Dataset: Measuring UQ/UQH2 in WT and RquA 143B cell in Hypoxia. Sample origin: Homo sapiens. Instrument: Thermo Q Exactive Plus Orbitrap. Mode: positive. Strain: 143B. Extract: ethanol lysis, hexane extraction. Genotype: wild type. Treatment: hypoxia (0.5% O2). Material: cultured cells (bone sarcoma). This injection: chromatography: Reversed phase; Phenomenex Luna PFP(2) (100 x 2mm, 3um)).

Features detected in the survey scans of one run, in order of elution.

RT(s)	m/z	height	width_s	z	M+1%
283	764.525	1.6e5	4	-	-
283	692.557	1.5e5	5	-	-
283	666.642	1.0e5	2	1	54
283	740.556	7.8e4	3	-	-
283	802.630	7.8e4	3	1	51
283	658.647	4.4e4	1	-	-
283	775.619	1.4e5	4	-	-
283	722.615	1.4e5	2	-	-
283	826.723	1.3e5	3	-	-
283	800.620	1.2e5	3	-	-
283	791.634	1.1e5	3	-	-
283	864.660	1.1e5	6	-	-
283	691.534	7.3e4	3	-	-
283	605.540	5.9e4	3	-	-
283	846.630	5.9e4	4	1	68
283	686.556	5.5e4	2	1	50
283	635.438	5.5e4	2	-	-
283	890.681	3.8e4	4	-	-
283	799.660	9.1e4	3	-	-
283	702.541	5.3e4	7	-	-
283	866.674	4.3e4	4	-	-
284	635.629	4.3e4	1	-	-
284	825.673	7.4e4	4	-	-
284	606.552	5.4e4	5	-	-
284	891.692	4.0e4	1	-	-
284	863.684	9.5e4	2	-	-
284	627.626	8.6e4	5	-	-
284	688.627	8.5e4	3	1	54
284	658.668	5.3e4	1	-	-
284	801.624	4.7e4	2	-	-
284	712.534	4.6e4	3	-	-
285	722.507	4.4e4	7	-	-
285	704.558	8.9e4	1	-	-
285	625.476	4.1e4	4	1	48
285	651.548	4.1e4	3	-	-
285	722.596	6.4e4	2	-	-
285	605.607	9.8e4	6	-	-
285	799.639	4.5e4	1	-	-
285	699.544	9.8e4	2	1	63
285	641.646	9.1e4	13	-	-
285	812.582	5.0e4	3	-	-
285	776.563	4.2e4	1	-	-
286	704.540	5.6e4	2	-	-
286	627.490	7.8e4	2	1	52
286	695.553	4.9e4	3	1	59
286	711.523	4.1e4	3	-	-
286	824.545	3.8e4	6	-	-
286	605.621	1.1e5	3	-	-
286	627.617	8.4e4	3	-	-
286	833.577	6.0e4	10	-	-
286	832.586	5.9e4	3	-	-
286	776.576	4.8e4	1	-	-
286	704.641	6.8e4	2	-	-
287	731.481	9.0e4	5	-	-
287	639.593	4.8e4	2	-	-
287	753.547	4.2e4	3	-	-
287	776.567	5.9e4	1	1	59
287	740.540	4.8e4	2	-	-
287	642.660	4.4e4	1	-	-
287	834.232	4.0e4	2	-	-
287	764.627	3.8e4	3	-	-
287	674.629	7.2e4	7	-	-
288	644.612	7.0e4	6	-	-
288	819.589	4.5e4	2	-	-
288	815.638	7.9e4	2	-	-
288	798.535	7.6e4	9	-	-
288	624.616	6.3e4	6	-	-
288	682.607	4.1e4	3	-	-
289	663.222	4.4e4	1	1	48
289	683.602	3.9e4	3	-	-
289	663.362	7.0e4	1	1	63
289	642.643	8.4e4	5	-	-
289	661.626	6.7e4	1	-	-
289	823.719	5.5e4	5	-	-
289	731.497	4.2e4	2	-	-
289	822.728	8.0e4	5	-	-
289	643.629	4.1e4	1	-	-
290	677.465	5.6e4	2	-	-
290	815.610	8.3e4	2	-	-
290	998.287	7.8e4	2	1	72
290	832.563	5.7e4	1	-	-
290	678.475	4.1e4	4	-	-
290	624.605	5.3e4	1	-	-
290	660.616	1.6e5	3	1	49
290	686.632	5.9e4	3	-	-
290	642.656	1.0e5	2	-	-
290	878.695	8.9e4	7	-	-
290	606.619	7.1e4	11	-	-
290	895.720	5.6e4	9	-	-
290	606.548	4.8e4	3	-	-
290	921.748	4.0e4	5	-	-
290	922.781	3.9e4	6	-	-
290	627.614	8.6e4	1	-	-
291	607.527	4.4e4	2	-	-
291	917.661	5.9e4	3	-	-
291	776.561	5.2e4	4	-	-
291	799.535	4.3e4	8	-	-
291	704.564	8.2e4	3	-	-
291	889.692	4.4e4	26	-	-
291	602.592	1.3e5	2	-	-
291	879.703	5.6e4	4	-	-
291	874.795	4.7e4	8	-	-
291	815.618	1.4e5	1	-	-
292	812.599	1.0e5	3	-	-
292	722.597	6.7e4	3	-	-
292	922.770	4.5e4	2	1	74
292	652.649	6.4e4	1	-	-
292	641.637	6.3e4	2	-	-
292	841.740	1.3e5	8	-	-
292	865.714	4.8e4	2	-	-
292	816.584	4.1e4	3	-	-
292	856.588	4.0e4	6	-	-
292	640.635	1.1e5	1	-	-
292	830.563	1.0e5	11	-	-
292	661.513	7.4e4	2	-	-
292	607.551	5.8e4	2	-	-
292	714.526	5.0e4	4	-	-
292	927.734	4.9e4	5	1	53
292	895.731	4.7e4	2	-	-
292	879.713	4.3e4	3	-	-
292	921.767	4.0e4	2	-	-
292	847.637	4.0e4	4	-	-
292	872.759	3.9e4	4	-	-
292	646.527	6.5e4	1	-	-
293	657.606	6.8e4	1	-	-
293	661.520	5.5e4	1	-	-
293	723.599	3.8e4	3	-	-
293	836.693	1.4e5	5	-	-
293	646.534	8.2e4	2	-	-
293	764.623	7.5e4	4	-	-
293	660.658	4.5e4	2	-	-
293	835.674	1.5e5	5	-	-
293	832.565	8.7e4	7	-	-
293	838.624	1.1e5	5	1	51
293	757.552	9.4e4	19	-	-
293	717.560	8.4e4	9	-	-
293	850.674	8.4e4	6	1	54
293	848.664	8.1e4	6	-	-
293	693.560	5.9e4	11	-	-
293	805.585	5.8e4	5	-	-
293	891.699	5.3e4	26	-	-
293	659.604	5.2e4	4	-	-
293	739.569	5.0e4	4	-	-
293	831.562	4.9e4	7	-	-
293	801.627	4.8e4	2	-	-
293	728.523	1.7e5	14	-	-
293	836.615	1.7e5	7	-	-
293	681.420	1.6e5	2	-	-
293	704.577	1.6e5	4	-	-
293	864.723	1.5e5	5	-	-
293	764.525	1.5e5	14	-	-
293	709.384	1.0e5	4	1	46
293	740.557	9.5e4	2	-	-
293	683.413	9.4e4	2	1	44
293	620.521	8.6e4	2	-	-
293	799.661	8.1e4	3	-	-
293	826.562	8.1e4	14	-	-
293	730.543	7.9e4	10	-	-
293	807.562	7.9e4	19	-	-
293	729.538	7.7e4	3	-	-
293	802.627	7.1e4	4	-	-
293	819.596	6.3e4	5	-	-
293	635.501	5.8e4	2	-	-
293	896.734	4.2e4	3	-	-
293	777.557	3.8e4	1	-	-
293	842.742	9.7e4	4	1	48
293	846.628	5.1e4	4	-	-
293	812.587	1.8e5	4	-	-
293	722.614	1.2e5	5	1	34
293	800.626	9.2e4	5	-	-
293	682.410	7.4e4	2	-	-
293	691.544	6.0e4	6	-	-
293	662.645	4.4e4	3	-	-
293	731.590	4.2e4	3	-	-
294	798.653	1.8e5	3	-	-
294	824.665	1.7e5	4	-	-
294	821.624	9.8e4	5	-	-
294	837.627	7.6e4	2	-	-
294	865.726	7.1e4	6	-	-
294	741.543	5.6e4	2	-	-
294	606.542	4.9e4	1	-	-
294	833.595	4.1e4	1	-	-
294	602.594	9.0e4	1	-	-
294	825.674	7.7e4	4	-	-
294	729.527	6.5e4	9	-	-
294	632.108	6.0e4	2	-	-
294	621.538	5.5e4	4	-	-
294	819.590	5.0e4	11	-	-
294	633.112	4.5e4	3	-	-
294	738.516	3.8e4	2	-	-
294	696.627	1.3e5	4	1	50
295	687.589	1.2e5	4	1	38
295	631.114	7.5e4	2	-	-
295	652.657	5.1e4	3	-	-
295	741.532	5.1e4	6	-	-
295	892.706	3.9e4	3	-	-
295	750.545	6.7e4	8	-	-
295	730.545	6.0e4	15	-	-
295	657.639	9.0e4	4	-	-
295	630.402	4.1e4	4	-	-
296	688.593	4.0e4	2	-	-
296	727.579	1.3e5	3	-	-
296	685.616	3.8e4	2	-	-
296	834.223	5.5e4	3	1	72
296	789.900	4.8e4	49	-	-
297	722.618	5.9e4	1	-	-
297	642.650	6.1e4	2	-	-
297	654.636	4.5e4	10	1	65
297	825.683	4.4e4	3	-	-
297	840.725	4.1e4	4	-	-
298	660.565	6.5e4	4	-	-
298	740.528	5.3e4	3	-	-
298	668.658	7.1e4	5	1	46
298	617.627	5.6e4	6	-	-
299	836.594	1.2e5	1	-	-
299	864.701	7.3e4	3	1	69
299	800.615	5.7e4	4	1	45
299	824.661	5.6e4	1	-	-
299	640.642	1.7e5	75	-	-
300	791.618	4.0e4	1	-	-
300	764.502	1.0e5	3	-	-
300	602.608	9.1e4	1	-	-
300	835.609	6.9e4	1	-	-
300	617.637	6.4e4	4	-	-
300	776.560	5.6e4	6	-	-
300	740.535	4.9e4	4	-	-
300	849.682	4.3e4	2	-	-
301	698.561	1.2e5	2	1	48
302	864.691	5.9e4	3	-	-
302	602.599	9.1e4	2	1	21
302	824.657	4.8e4	3	-	-
302	800.613	4.2e4	1	-	-
302	669.537	6.0e4	3	-	-
302	679.574	5.0e4	3	-	-
302	701.548	4.5e4	7	-	-
303	673.631	1.3e5	6	-	-
303	617.640	5.9e4	3	-	-
303	800.567	4.6e4	2	-	-
303	663.636	1.5e5	5	1	33
303	602.605	8.8e4	4	-	-
303	835.605	6.6e4	1	-	-
304	791.623	3.8e4	3	-	-
304	616.623	1.7e5	2	1	26
304	609.582	1.2e5	4	-	-
304	824.655	5.4e4	1	-	-
305	861.674	5.3e4	5	-	-
305	726.571	4.0e4	4	-	-
305	725.548	7.5e4	8	-	-
305	751.561	1.5e5	4	-	-
305	864.682	5.6e4	7	-	-
305	791.643	5.2e4	4	-	-
305	798.637	8.7e4	11	-	-
305	684.628	1.5e5	5	1	45
305	816.582	4.6e4	1	-	-
306	837.610	7.9e4	39	-	-
306	824.679	7.3e4	2	-	-
306	740.547	6.9e4	7	-	-
306	825.657	4.0e4	2	-	-
306	835.610	9.0e4	2	-	-
306	800.619	6.3e4	5	-	-
306	819.604	4.5e4	2	-	-
306	612.028	6.4e4	3	1	46
306	821.622	5.8e4	8	-	-
306	728.526	1.5e5	8	1	48
306	764.524	1.1e5	4	-	-
306	704.573	9.3e4	9	-	-
306	823.637	7.1e4	14	-	-
306	776.560	4.7e4	1	-	-
306	738.526	4.6e4	9	-	-
306	831.560	4.5e4	9	-	-
306	741.541	4.1e4	4	-	-
306	865.686	4.0e4	3	-	-
306	839.641	3.8e4	12	-	-
306	764.501	1.2e5	7	-	-
306	799.641	5.2e4	5	-	-
306	856.593	4.6e4	5	1	39
306	605.544	1.5e5	3	1	59
306	722.598	7.5e4	5	-	-
306	893.707	6.0e4	3	1	53
306	897.729	4.8e4	2	-	-
306	805.591	4.2e4	7	-	-
306	849.685	3.8e4	5	-	-
307	608.573	1.2e5	13	-	-
307	627.627	9.8e4	43	-	-
307	874.792	5.5e4	59	-	-
307	819.590	5.1e4	33	-	-
307	687.437	4.6e4	4	-	-
307	607.622	3.9e4	5	-	-
307	824.659	5.3e4	2	-	-
309	617.592	9.3e4	8	-	-
309	729.541	4.3e4	2	-	-
310	664.658	1.1e5	4	-	-
310	666.688	1.2e5	5	1	46
311	617.577	9.3e4	1	-	-
311	678.669	9.4e4	4	1	21
311	665.662	5.5e4	4	-	-
311	800.566	5.1e4	4	-	-
311	730.564	5.1e4	1	-	-
311	709.521	3.9e4	3	1	33
312	728.558	1.3e5	3	-	-
312	660.661	1.2e5	6	-	-
312	722.620	1.1e5	6	1	34
312	776.559	5.8e4	8	-	-
312	835.593	8.2e4	7	-	-
312	824.683	5.9e4	4	-	-
312	813.679	5.2e4	4	-	-
313	641.646	9.1e4	81	-	-
313	646.635	4.3e4	3	-	-
313	661.671	4.0e4	4	-	-
313	705.126	8.7e4	3	1	62
313	690.190	5.4e4	1	-	-
313	798.640	6.8e4	22	-	-
313	764.503	1.2e5	5	-	-
313	864.654	4.1e4	3	-	-
314	730.555	5.7e4	11	-	-
314	689.604	8.1e4	5	-	-
314	602.618	7.9e4	1	1	36
314	726.596	1.1e5	3	-	-
315	753.560	7.5e4	11	-	-
315	800.571	5.0e4	1	1	49
315	602.611	9.5e4	14	-	-
315	893.706	5.0e4	23	-	-
315	791.627	4.2e4	42	-	-
315	688.600	1.7e5	5	-	-
315	864.669	5.0e4	1	-	-
316	620.636	1.2e5	4	1	47
316	628.377	8.6e4	4	-	-
316	709.518	4.2e4	4	1	32
316	824.658	4.7e4	4	-	-
316	800.613	5.0e4	3	1	53
317	629.382	3.8e4	3	-	-
317	609.648	1.5e5	3	-	-
317	697.574	3.9e4	3	-	-
317	776.556	5.1e4	5	-	-
317	624.630	5.2e4	2	-	-
317	802.635	4.2e4	6	-	-
318	882.735	5.8e4	4	-	-
318	864.679	5.5e4	2	-	-
318	903.649	5.6e4	3	-	-
318	646.625	5.3e4	7	-	-
318	865.689	5.0e4	8	1	50
319	708.522	8.5e4	2	1	45
319	740.539	5.0e4	13	1	56
320	800.594	4.9e4	1	-	-
320	608.569	6.3e4	2	-	-
320	729.525	4.9e4	7	-	-
320	921.759	3.8e4	3	-	-
320	605.606	9.5e4	21	-	-
320	802.638	4.0e4	8	-	-
320	698.614	6.4e4	4	-	-
321	704.574	1.3e5	8	-	-
321	800.566	5.2e4	5	-	-
321	672.492	4.8e4	4	1	51
321	729.535	4.1e4	2	-	-
321	891.694	4.0e4	22	-	-
321	824.547	5.0e4	10	-	-
321	833.576	3.7e4	11	-	-
321	659.657	4.0e4	4	-	-
321	617.628	5.3e4	2	-	-
324	729.554	4.3e4	1	-	-
324	686.643	6.5e4	5	-	-
324	617.629	5.2e4	1	-	-
324	776.558	5.0e4	6	-	-
324	813.677	4.9e4	10	-	-
324	805.589	3.8e4	13	-	-
325	675.651	6.1e4	6	-	-
325	753.546	4.0e4	30	-	-
325	687.647	3.8e4	5	-	-
325	920.749	3.7e4	2	-	-
325	730.566	5.3e4	4	-	-
325	647.654	1.1e5	7	-	-
325	776.549	4.2e4	1	-	-
325	666.675	4.0e4	5	-	-
326	648.638	8.1e4	18	-	-
326	622.655	7.9e4	4	-	-
326	623.660	3.7e4	3	-	-
327	638.641	7.2e4	1	-	-
327	824.682	5.2e4	5	-	-
327	776.557	4.3e4	1	-	-
327	617.631	5.1e4	1	-	-
327	848.666	4.0e4	23	-	-
327	602.616	9.8e4	10	1	34
327	730.551	5.2e4	7	-	-
327	624.619	4.2e4	5	-	-
327	608.573	9.5e4	77	-	-
327	722.512	8.7e4	6	-	-
327	872.757	4.6e4	12	-	-
328	600.460	5.9e4	3	-	-
328	729.531	4.3e4	3	-	-
329	800.566	6.1e4	7	-	-
329	644.628	5.6e4	31	1	52
329	799.541	4.6e4	5	-	-
329	659.651	4.1e4	10	-	-
329	656.643	4.0e4	17	-	-
329	824.680	6.3e4	2	-	-
329	609.580	4.5e4	78	-	-
330	704.578	6.3e4	1	-	-
331	617.628	4.9e4	1	-	-
332	798.539	9.8e4	27	-	-
332	708.521	8.4e4	144	-	-
